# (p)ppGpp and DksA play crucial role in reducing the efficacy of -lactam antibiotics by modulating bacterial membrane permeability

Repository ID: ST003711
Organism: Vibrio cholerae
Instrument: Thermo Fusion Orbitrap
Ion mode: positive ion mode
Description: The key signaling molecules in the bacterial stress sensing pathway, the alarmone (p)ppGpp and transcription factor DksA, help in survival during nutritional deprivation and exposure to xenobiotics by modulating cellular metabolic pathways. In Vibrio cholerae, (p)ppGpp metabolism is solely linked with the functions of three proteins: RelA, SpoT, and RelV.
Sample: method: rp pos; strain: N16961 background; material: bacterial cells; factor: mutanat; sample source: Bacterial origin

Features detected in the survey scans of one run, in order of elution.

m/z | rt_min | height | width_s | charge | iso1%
79.0544 | 6.60 | 6.3e3 | 129 | - | -
165.1387 | 6.60 | 4.9e3 | 108 | - | -
162.9914 | 6.63 | 3.7e4 | 16 | - | -
288.1919 | 6.63 | 1.6e4 | 5 | - | -
104.0707 | 6.63 | 4.4e3 | 98 | - | -
299.1985 | 6.63 | 4.2e3 | 16 | - | -
165.0910 | 6.66 | 1.5e4 | 12 | - | -
116.1071 | 6.66 | 8.8e3 | 46 | - | -
387.2604 | 6.66 | 7.8e3 | 9 | - | -
193.0835 | 6.66 | 7.5e3 | 16 | - | -
265.2527 | 6.66 | 6.0e3 | 206 | - | -
313.1986 | 6.66 | 4.9e3 | 14 | - | -
197.1157 | 6.66 | 4.6e3 | 48 | - | -
551.2929 | 6.69 | 9.0e3 | 7 | - | -
443.5702 | 6.69 | 8.0e3 | 9 | - | -
676.5952 | 6.69 | 6.4e3 | 9 | - | -
469.0991 | 6.69 | 6.3e3 | 115 | - | -
102.0093 | 6.69 | 5.2e3 | 28 | - | -
263.1390 | 6.69 | 5.2e3 | 30 | - | -
160.0969 | 6.69 | 4.2e3 | 48 | - | -
332.2181 | 6.72 | 3.5e4 | 7 | - | -
651.7893 | 6.72 | 2.5e4 | 7 | 2 | 62
587.3400 | 6.72 | 1.8e4 | 5 | - | -
81.0172 | 6.72 | 6.0e3 | 27 | - | -
183.0628 | 6.72 | 5.2e3 | 7 | - | -
175.1110 | 6.72 | 3.6e3 | 18 | - | -
591.5910 | 6.75 | 3.7e4 | 9 | 3 | 97
474.2559 | 6.75 | 1.4e4 | 5 | - | -
125.0598 | 6.75 | 1.4e4 | 183 | - | -
221.1900 | 6.75 | 1.2e4 | 275 | - | -
364.1869 | 6.75 | 1.1e4 | 7 | - | -
307.7155 | 6.75 | 7.7e3 | 9 | - | -
165.0522 | 6.75 | 7.3e3 | 21 | - | -
225.1851 | 6.75 | 7.1e3 | 37 | - | -
237.1852 | 6.75 | 4.7e3 | 32 | - | -
125.1326 | 6.75 | 4.6e3 | 19 | - | -
203.0591 | 6.75 | 4.2e3 | 28 | - | -
328.2232 | 6.78 | 4.0e4 | 7 | - | -
143.0703 | 6.78 | 1.5e4 | 59 | - | -
259.2268 | 6.78 | 7.5e3 | 316 | - | -
